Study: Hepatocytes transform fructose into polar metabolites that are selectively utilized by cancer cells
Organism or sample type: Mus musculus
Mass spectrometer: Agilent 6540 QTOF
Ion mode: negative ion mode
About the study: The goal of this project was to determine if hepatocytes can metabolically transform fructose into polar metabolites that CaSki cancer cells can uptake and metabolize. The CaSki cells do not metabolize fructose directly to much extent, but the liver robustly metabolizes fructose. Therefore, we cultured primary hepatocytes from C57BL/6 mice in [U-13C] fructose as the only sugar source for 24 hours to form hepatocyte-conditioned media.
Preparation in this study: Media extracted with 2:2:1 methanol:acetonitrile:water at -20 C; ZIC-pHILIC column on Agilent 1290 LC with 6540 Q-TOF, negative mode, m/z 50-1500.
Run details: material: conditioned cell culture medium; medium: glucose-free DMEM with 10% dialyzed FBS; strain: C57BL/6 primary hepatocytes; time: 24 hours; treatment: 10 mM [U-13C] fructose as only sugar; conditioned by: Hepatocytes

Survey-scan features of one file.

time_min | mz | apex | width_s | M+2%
6.86 | 127.899 | 8.8e2 | 54 | -
6.88 | 230.988 | 1.2e3 | 5 | -
6.88 | 212.839 | 1.1e3 | 28 | -
6.88 | 147.960 | 1.0e3 | 28 | -
6.88 | 261.007 | 8.6e2 | 24 | -
6.88 | 190.015 | 7.2e2 | 10 | -
6.88 | 430.064 | 6.5e2 | 8 | -
6.89 | 259.012 | 1.6e3 | 20 | -
6.89 | 188.985 | 1.4e3 | 44 | -
6.89 | 165.041 | 1.2e3 | 17 | -
6.89 | 104.034 | 1.1e3 | 7 | -
6.89 | 281.247 | 7.0e2 | 10 | -
6.91 | 123.143 | 1.5e3 | 4 | -
6.91 | 444.973 | 1.4e3 | 11 | -
6.93 | 259.009 | 1.7e3 | 8 | -
6.93 | 287.045 | 1.6e3 | 5 | -
6.93 | 130.968 | 1.1e3 | 13 | -
6.93 | 178.844 | 8.5e2 | 26 | -
6.93 | 129.015 | 7.6e2 | 7 | -
6.93 | 447.084 | 6.5e2 | 8 | -
6.93 | 694.964 | 6.1e2 | 9 | -
6.94 | 223.800 | 1.4e3 | 7 | -
6.94 | 211.075 | 1.2e3 | 9 | -
6.94 | 139.006 | 7.5e2 | 4 | -
6.94 | 149.005 | 7.2e2 | 20 | -
6.94 | 391.105 | 7.0e2 | 7 | -
6.94 | 107.048 | 6.7e2 | 10 | -
6.96 | 114.019 | 1.5e3 | 16 | -
6.96 | 215.035 | 8.6e2 | 11 | -
6.98 | 158.992 | 1.7e3 | 17 | -
6.98 | 230.985 | 1.2e3 | 12 | -
6.98 | 395.104 | 1.1e3 | 10 | -
6.98 | 237.125 | 7.5e2 | 19 | -
6.98 | 303.127 | 6.4e2 | 14 | -
6.99 | 256.240 | 1.8e3 | 106 | -
6.99 | 283.066 | 1.6e3 | 12 | -
6.99 | 131.991 | 9.9e2 | 11 | -
6.99 | 140.988 | 9.7e2 | 5 | -
6.99 | 325.189 | 9.6e2 | 6 | -
6.99 | 220.890 | 9.5e2 | 12 | -
6.99 | 437.801 | 9.4e2 | 8 | -
6.99 | 130.089 | 9.0e2 | 39 | -
6.99 | 405.063 | 8.1e2 | 12 | -
6.99 | 447.081 | 7.1e2 | 7 | -
6.99 | 57.034 | 6.7e2 | 20 | -
6.99 | 312.024 | 6.4e2 | 7 | -
6.99 | 59.014 | 6.2e2 | 21 | -
7.01 | 136.149 | 1.4e3 | 22 | -
7.01 | 189.049 | 1.3e3 | 6 | -
7.01 | 121.033 | 1.1e3 | 38 | -
7.01 | 494.978 | 1.0e3 | 24 | -
7.01 | 74.999 | 9.2e2 | 16 | -
7.01 | 544.972 | 7.9e2 | 74 | -
7.01 | 340.994 | 6.6e2 | 8 | -
7.01 | 216.833 | 6.6e2 | 21 | -
7.01 | 138.060 | 6.2e2 | 6 | -
7.01 | 210.082 | 5.8e2 | 7 | -
7.03 | 314.121 | 1.8e3 | 42 | -
7.03 | 238.984 | 1.8e3 | 18 | -
7.03 | 93.040 | 1.5e3 | 24 | -
7.03 | 408.116 | 1.4e3 | 22 | -
7.03 | 77.015 | 1.4e3 | 24 | -
7.03 | 250.070 | 1.1e3 | 10 | -
7.03 | 266.023 | 1.0e3 | 27 | -
7.03 | 372.165 | 9.1e2 | 23 | -
7.03 | 311.172 | 8.0e2 | 25 | -
7.03 | 158.911 | 7.8e2 | 36 | -
7.03 | 261.004 | 6.2e2 | 12 | -
7.04 | 398.998 | 1.6e3 | 22 | -
7.04 | 104.058 | 1.6e3 | 19 | -
7.04 | 143.019 | 1.5e3 | 37 | -
7.04 | 102.048 | 1.2e3 | 23 | -
7.04 | 151.059 | 9.3e2 | 14 | -
7.04 | 303.124 | 9.1e2 | 10 | -
7.04 | 58.030 | 9.0e2 | 34 | -
7.04 | 300.102 | 8.1e2 | 19 | -
7.04 | 161.968 | 8.0e2 | 13 | -
7.04 | 102.944 | 6.3e2 | 30 | -
7.04 | 392.150 | 5.7e2 | 11 | -
7.06 | 153.062 | 1.9e3 | 23 | -
7.06 | 250.075 | 1.3e3 | 14 | -
7.06 | 162.078 | 1.0e3 | 11 | -
7.06 | 265.006 | 9.0e2 | 5 | -
7.06 | 91.111 | 8.4e2 | 6 | -
7.06 | 594.969 | 8.4e2 | 97 | -
7.06 | 63.034 | 7.8e2 | 21 | -
7.06 | 86.052 | 7.5e2 | 20 | -
7.06 | 281.251 | 6.5e2 | 21 | -
7.06 | 288.987 | 6.3e2 | 6 | -
7.08 | 343.123 | 1.9e3 | 18 | -
7.08 | 60.016 | 1.8e3 | 26 | -
7.08 | 396.167 | 1.8e3 | 28 | -
7.08 | 423.211 | 1.7e3 | 34 | -
7.08 | 76.039 | 1.6e3 | 23 | -
7.08 | 287.048 | 1.5e3 | 5 | -
7.08 | 395.108 | 1.4e3 | 16 | -
7.08 | 87.028 | 1.1e3 | 24 | -
7.08 | 304.139 | 8.5e2 | 13 | -
7.08 | 119.041 | 6.7e2 | 9 | -
7.08 | 417.103 | 6.5e2 | 6 | -
7.08 | 435.813 | 6.1e2 | 10 | -
7.08 | 290.991 | 6.1e2 | 4 | -
7.08 | 126.906 | 6.1e2 | 12 | -
7.09 | 283.068 | 1.9e3 | 24 | -
7.09 | 120.055 | 1.6e3 | 26 | -
7.09 | 89.038 | 1.6e3 | 14 | -
7.09 | 411.118 | 1.2e3 | 23 | -
7.09 | 982.006 | 1.0e3 | 88 | -
7.09 | 156.067 | 9.0e2 | 12 | -
7.09 | 327.098 | 8.7e2 | 15 | -
7.09 | 278.120 | 6.5e2 | 19 | -
7.11 | 131.987 | 1.1e3 | 12 | -
7.11 | 356.182 | 9.3e2 | 31 | -
7.11 | 424.202 | 9.2e2 | 34 | -
7.11 | 113.031 | 8.3e2 | 9 | -
7.11 | 259.083 | 8.2e2 | 10 | -
7.11 | 383.025 | 8.0e2 | 41 | -
7.11 | 437.805 | 7.8e2 | 9 | -
7.11 | 485.346 | 7.7e2 | 18 | -
7.11 | 312.029 | 6.7e2 | 10 | -
7.11 | 469.351 | 5.6e2 | 13 | -
7.13 | 564.235 | 1.5e3 | 26 | -
7.13 | 172.999 | 1.2e3 | 11 | -
7.13 | 62.054 | 9.7e2 | 26 | -
7.13 | 390.986 | 7.0e2 | 19 | -
7.13 | 231.088 | 7.0e2 | 5 | -
7.13 | 535.108 | 6.5e2 | 12 | -
7.13 | 497.257 | 6.1e2 | 11 | -
7.13 | 340.150 | 5.8e2 | 11 | -
7.14 | 287.043 | 1.6e3 | 8 | -
7.14 | 228.085 | 1.3e3 | 9 | -
7.14 | 179.058 | 1.1e3 | 14 | -
7.14 | 151.062 | 9.2e2 | 9 | -
7.14 | 337.022 | 7.9e2 | 35 | -
7.14 | 229.076 | 7.9e2 | 7 | -
7.14 | 585.087 | 5.8e2 | 16 | -
7.14 | 75.031 | 5.6e2 | 12 | -
7.16 | 125.053 | 7.2e2 | 11 | -
7.16 | 389.152 | 5.8e2 | 7 | -
7.18 | 406.115 | 1.0e3 | 4 | -
7.18 | 354.170 | 9.1e2 | 12 | -
7.18 | 295.092 | 8.9e2 | 5 | -
7.18 | 162.081 | 8.8e2 | 15 | -
7.18 | 327.092 | 8.6e2 | 9 | -
7.18 | 459.037 | 7.5e2 | 5 | -
7.18 | 426.841 | 5.8e2 | 8 | -
7.19 | 364.146 | 1.2e3 | 12 | -
7.19 | 241.218 | 7.2e2 | 5 | -
7.19 | 478.258 | 6.3e2 | 21 | -
7.19 | 321.122 | 6.2e2 | 5 | -
7.19 | 397.172 | 6.1e2 | 9 | -
7.19 | 426.095 | 5.9e2 | 8 | -
7.19 | 338.971 | 5.9e2 | 12 | -
7.21 | 405.108 | 1.5e3 | 7 | -
7.21 | 325.188 | 1.1e3 | 9 | -
7.21 | 133.015 | 9.1e2 | 9 | -
7.21 | 403.102 | 8.5e2 | 6 | -
7.23 | 202.052 | 1.9e3 | 17 | -
7.23 | 311.067 | 1.9e3 | 15 | -
7.23 | 309.104 | 1.5e3 | 12 | -
7.23 | 219.042 | 1.5e3 | 7 | -
7.23 | 437.056 | 1.2e3 | 8 | -
7.23 | 325.182 | 1.1e3 | 11 | -
7.23 | 294.179 | 9.3e2 | 10 | -
7.23 | 421.077 | 7.4e2 | 6 | -
7.23 | 149.005 | 7.1e2 | 6 | -
7.23 | 438.966 | 6.2e2 | 15 | -
7.23 | 368.319 | 6.0e2 | 6 | -
7.24 | 245.115 | 1.3e3 | 13 | -
7.24 | 114.998 | 1.2e3 | 39 | -
7.24 | 350.867 | 9.3e2 | 12 | -
7.24 | 315.050 | 9.1e2 | 11 | -
7.24 | 437.803 | 7.6e2 | 19 | -
7.24 | 103.999 | 6.5e2 | 11 | -
7.24 | 312.995 | 5.6e2 | 10 | -
7.26 | 442.067 | 1.1e3 | 16 | -
7.26 | 250.070 | 9.5e2 | 12 | -
7.26 | 294.183 | 9.5e2 | 34 | -
7.26 | 430.068 | 7.5e2 | 13 | -
7.26 | 143.109 | 6.6e2 | 23 | -
7.26 | 485.339 | 6.0e2 | 12 | -
7.28 | 157.124 | 7.0e2 | 16 | -
7.29 | 273.990 | 1.1e3 | 12 | -
7.29 | 169.088 | 9.0e2 | 9 | -
7.29 | 135.946 | 8.2e2 | 19 | -
7.29 | 158.914 | 6.5e2 | 14 | -
7.31 | 399.003 | 1.5e3 | 34 | -
7.31 | 212.837 | 1.1e3 | 30 | -
7.31 | 237.128 | 9.9e2 | 24 | -
7.31 | 266.018 | 9.4e2 | 31 | -
7.31 | 331.010 | 8.4e2 | 5 | -
7.31 | 288.056 | 7.8e2 | 6 | -
7.31 | 376.142 | 6.9e2 | 7 | -
7.33 | 327.098 | 8.3e2 | 5 | -
7.33 | 227.204 | 7.8e2 | 13 | -
7.33 | 131.947 | 6.8e2 | 12 | -
7.34 | 230.990 | 1.3e3 | 59 | -
7.34 | 149.003 | 7.0e2 | 16 | -
7.34 | 435.808 | 6.9e2 | 21 | -
7.36 | 105.937 | 8.4e2 | 9 | -
7.36 | 475.138 | 6.6e2 | 21 | -
7.36 | 461.904 | 6.0e2 | 13 | -
7.36 | 304.139 | 6.0e2 | 11 | -
7.38 | 490.971 | 8.8e2 | 47 | -
7.39 | 388.969 | 7.7e2 | 8 | -
7.39 | 104.042 | 7.1e2 | 9 | -
7.39 | 487.290 | 6.9e2 | 47 | -
7.41 | 188.986 | 1.7e3 | 35 | -
7.41 | 211.076 | 1.2e3 | 29 | -
7.41 | 494.972 | 9.7e2 | 21 | -
7.43 | 398.998 | 1.1e3 | 9 | -
7.43 | 57.033 | 7.7e2 | 67 | -
7.44 | 199.068 | 1.7e3 | 16 | -
7.44 | 131.049 | 1.3e3 | 8 | -
7.44 | 294.074 | 8.9e2 | 9 | -
7.44 | 699.605 | 5.8e2 | 6 | -
7.46 | 169.095 | 7.7e2 | 9 | -
7.48 | 212.915 | 1.3e3 | 19 | -
7.48 | 178.845 | 1.2e3 | 26 | -
7.48 | 387.167 | 7.5e2 | 11 | -
7.49 | 350.869 | 1.0e3 | 22 | -
7.49 | 115.003 | 7.0e2 | 18 | -
7.51 | 166.960 | 1.3e3 | 17 | -
7.51 | 134.924 | 6.4e2 | 12 | -
7.53 | 200.071 | 1.7e3 | 14 | -
7.53 | 294.079 | 7.4e2 | 9 | -
7.53 | 298.869 | 6.2e2 | 8 | -
7.53 | 320.847 | 6.1e2 | 13 | -
7.53 | 74.968 | 6.0e2 | 36 | -
7.53 | 395.137 | 5.6e2 | 7 | -
7.54 | 117.962 | 1.4e3 | 64 | -
7.54 | 106.005 | 1.1e3 | 26 | -
7.54 | 338.912 | 8.9e2 | 43 | -
7.54 | 143.026 | 7.5e2 | 9 | -
7.54 | 239.142 | 7.1e2 | 5 | -
7.56 | 147.029 | 7.5e2 | 11 | -
7.58 | 236.866 | 1.3e3 | 40 | -
7.59 | 444.977 | 1.7e3 | 126 | -
7.59 | 260.909 | 1.4e3 | 35 | -
7.59 | 110.049 | 1.0e3 | 13 | -
7.61 | 324.981 | 1.7e3 | 33 | -
7.61 | 298.865 | 7.8e2 | 11 | -
7.61 | 105.939 | 6.7e2 | 9 | -
7.61 | 154.915 | 6.0e2 | 8 | -
7.61 | 199.171 | 5.9e2 | 8 | -
7.61 | 161.163 | 5.9e2 | 9 | -
7.63 | 494.970 | 1.1e3 | 8 | -
7.63 | 132.870 | 1.0e3 | 44 | -
7.63 | 342.827 | 5.9e2 | 8 | -
7.64 | 437.808 | 8.2e2 | 50 | -
7.64 | 388.970 | 6.8e2 | 6 | -
7.64 | 240.996 | 5.9e2 | 12 | -
7.66 | 150.095 | 8.0e2 | 6 | -
7.66 | 211.079 | 7.5e2 | 11 | -
7.66 | 294.077 | 6.4e2 | 11 | -
7.68 | 284.270 | 1.2e3 | 12 | -
7.68 | 325.187 | 8.8e2 | 23 | -
7.68 | 103.004 | 8.6e2 | 24 | -
7.69 | 58.030 | 9.2e2 | 66 | -
7.71 | 250.088 | 1.7e3 | 11 | -
7.71 | 294.181 | 1.1e3 | 10 | -
7.71 | 257.939 | 7.5e2 | 11 | -
7.71 | 336.820 | 6.5e2 | 7 | -
7.73 | 289.057 | 9.5e2 | 20 | -
7.73 | 288.102 | 6.8e2 | 7 | -
7.73 | 589.121 | 6.3e2 | 12 | -
7.73 | 121.029 | 6.0e2 | 9 | -
7.74 | 375.144 | 9.0e2 | 12 | -
7.74 | 169.099 | 8.9e2 | 15 | -
7.74 | 196.941 | 8.6e2 | 39 | -
7.74 | 426.842 | 7.4e2 | 20 | -
7.74 | 191.016 | 6.5e2 | 9 | -
7.74 | 102.059 | 6.4e2 | 14 | -
7.74 | 209.076 | 5.9e2 | 8 | -
7.74 | 311.173 | 5.7e2 | 13 | -
7.76 | 204.917 | 1.0e3 | 50 | -
7.76 | 121.036 | 6.2e2 | 9 | -
7.79 | 350.868 | 8.3e2 | 27 | -
7.79 | 358.808 | 8.1e2 | 8 | -
7.79 | 320.850 | 8.0e2 | 12 | -
7.79 | 388.975 | 7.1e2 | 40 | -
7.79 | 180.995 | 6.3e2 | 37 | -
7.79 | 168.052 | 5.9e2 | 22 | -
7.79 | 346.975 | 5.8e2 | 7 | -
7.81 | 212.915 | 1.5e3 | 29 | -
7.81 | 164.044 | 1.5e3 | 15 | -
7.81 | 138.944 | 1.1e3 | 52 | -
7.81 | 276.861 | 7.6e2 | 20 | -
7.81 | 210.983 | 6.7e2 | 9 | -
7.81 | 428.837 | 6.4e2 | 37 | -
7.81 | 241.000 | 5.9e2 | 8 | -
7.83 | 236.864 | 1.3e3 | 9 | -
7.83 | 169.054 | 9.8e2 | 14 | -
7.83 | 356.153 | 9.2e2 | 7 | -
7.83 | 133.015 | 9.1e2 | 29 | -
7.83 | 490.975 | 8.5e2 | 21 | -
7.83 | 175.068 | 8.2e2 | 6 | -
7.83 | 307.097 | 7.7e2 | 5 | -
7.83 | 435.808 | 7.6e2 | 23 | -
7.83 | 180.844 | 7.4e2 | 9 | -
7.83 | 257.944 | 7.4e2 | 18 | -
7.83 | 364.134 | 6.2e2 | 12 | -
7.83 | 398.805 | 5.9e2 | 5 | -
7.84 | 165.042 | 1.2e3 | 29 | -
7.84 | 166.964 | 1.2e3 | 27 | -
7.84 | 200.907 | 1.2e3 | 26 | -
7.84 | 336.818 | 8.2e2 | 13 | -
7.84 | 150.098 | 7.2e2 | 10 | -
7.84 | 699.616 | 7.1e2 | 10 | -
7.84 | 426.837 | 6.8e2 | 6 | -
7.86 | 134.867 | 1.0e3 | 24 | -
7.86 | 388.967 | 7.5e2 | 9 | -
7.86 | 180.841 | 6.9e2 | 34 | -
7.86 | 110.045 | 6.3e2 | 13 | -
7.88 | 435.815 | 6.1e2 | 13 | -
7.89 | 212.838 | 1.2e3 | 62 | -
7.89 | 358.803 | 7.5e2 | 27 | -
7.89 | 336.823 | 5.6e2 | 13 | -
7.91 | 133.020 | 7.7e2 | 9 | -
7.93 | 169.100 | 1.0e3 | 55 | -
7.93 | 276.857 | 7.4e2 | 12 | -
7.93 | 178.072 | 6.2e2 | 19 | -
7.94 | 184.930 | 7.5e2 | 14 | -
7.94 | 342.829 | 6.7e2 | 20 | -
7.96 | 176.846 | 1.1e3 | 51 | -
7.96 | 172.964 | 9.9e2 | 7 | -
7.96 | 222.048 | 8.6e2 | 13 | -
7.96 | 115.004 | 6.5e2 | 16 | -
7.98 | 320.851 | 9.1e2 | 8 | -
7.98 | 111.005 | 6.1e2 | 13 | -
7.99 | 438.973 | 6.9e2 | 18 | -
7.99 | 266.015 | 6.8e2 | 10 | -
7.99 | 223.803 | 6.7e2 | 16 | -
7.99 | 180.846 | 6.1e2 | 11 | -
7.99 | 122.977 | 5.7e2 | 9 | -
8.01 | 320.097 | 1.9e3 | 9 | -
8.03 | 982.005 | 1.0e3 | 51 | -
8.04 | 280.077 | 1.0e3 | 7 | -
8.06 | 247.073 | 1.2e3 | 23 | -
8.06 | 103.004 | 1.2e3 | 23 | -
8.06 | 166.961 | 9.6e2 | 9 | -
8.06 | 175.062 | 7.2e2 | 13 | -
8.06 | 257.947 | 7.2e2 | 8 | -
8.06 | 435.810 | 6.8e2 | 28 | -
8.08 | 170.064 | 9.9e2 | 4 | -
8.09 | 426.843 | 9.0e2 | 19 | -
8.11 | 280.991 | 9.8e2 | 40 | -
8.11 | 325.188 | 7.7e2 | 9 | -
8.11 | 172.979 | 7.0e2 | 11 | -
8.11 | 216.833 | 6.2e2 | 18 | -
8.11 | 340.992 | 5.8e2 | 11 | -
8.13 | 147.040 | 1.1e3 | 19 | -
8.13 | 381.161 | 8.4e2 | 15 | -
8.13 | 104.000 | 7.6e2 | 35 | -
8.13 | 106.006 | 7.5e2 | 24 | -
8.13 | 314.118 | 6.0e2 | 7 | -
8.14 | 333.004 | 1.5e3 | 15 | -
8.14 | 325.092 | 1.2e3 | 23 | -
8.14 | 474.249 | 1.0e3 | 15 | -
8.14 | 262.006 | 7.2e2 | 6 | -
8.14 | 196.937 | 7.1e2 | 9 | -
8.16 | 222.050 | 1.8e3 | 15 | -
8.16 | 349.164 | 1.7e3 | 8 | -
8.16 | 87.011 | 1.6e3 | 9 | -
8.16 | 134.046 | 1.3e3 | 18 | -
8.16 | 230.989 | 1.2e3 | 17 | -
8.16 | 494.975 | 9.1e2 | 31 | -
8.16 | 395.989 | 7.2e2 | 8 | -
8.18 | 121.043 | 1.7e3 | 10 | -
8.18 | 555.206 | 1.4e3 | 13 | -
8.18 | 243.061 | 1.3e3 | 20 | -
8.18 | 158.982 | 1.3e3 | 16 | -
8.18 | 151.057 | 1.2e3 | 9 | -
8.18 | 261.001 | 1.1e3 | 17 | -
8.18 | 352.175 | 8.6e2 | 12 | -
8.18 | 262.001 | 8.4e2 | 9 | -
8.18 | 311.171 | 6.8e2 | 14 | -
8.18 | 156.992 | 6.2e2 | 12 | -
8.18 | 348.165 | 5.6e2 | 8 | -
8.19 | 558.213 | 1.5e3 | 11 | -
8.19 | 92.114 | 1.5e3 | 19 | -
8.19 | 152.058 | 1.4e3 | 13 | -
8.19 | 194.048 | 1.3e3 | 12 | -
8.19 | 476.256 | 1.1e3 | 11 | -
8.19 | 114.031 | 1.0e3 | 5 | -
8.19 | 207.060 | 8.8e2 | 7 | -
8.19 | 388.975 | 8.8e2 | 23 | -
8.19 | 151.993 | 7.9e2 | 11 | -
8.19 | 159.976 | 7.1e2 | 9 | -
8.19 | 211.076 | 6.4e2 | 24 | -
8.19 | 469.120 | 6.1e2 | 8 | -
8.21 | 364.141 | 1.9e3 | 18 | -
8.21 | 550.183 | 1.7e3 | 13 | -
8.21 | 165.058 | 1.7e3 | 15 | -
8.21 | 547.174 | 1.2e3 | 10 | -
8.21 | 281.074 | 1.1e3 | 7 | -
8.21 | 551.186 | 1.0e3 | 7 | -
8.21 | 342.142 | 9.3e2 | 6 | -
8.21 | 308.103 | 9.1e2 | 12 | -
8.21 | 282.063 | 8.9e2 | 10 | -
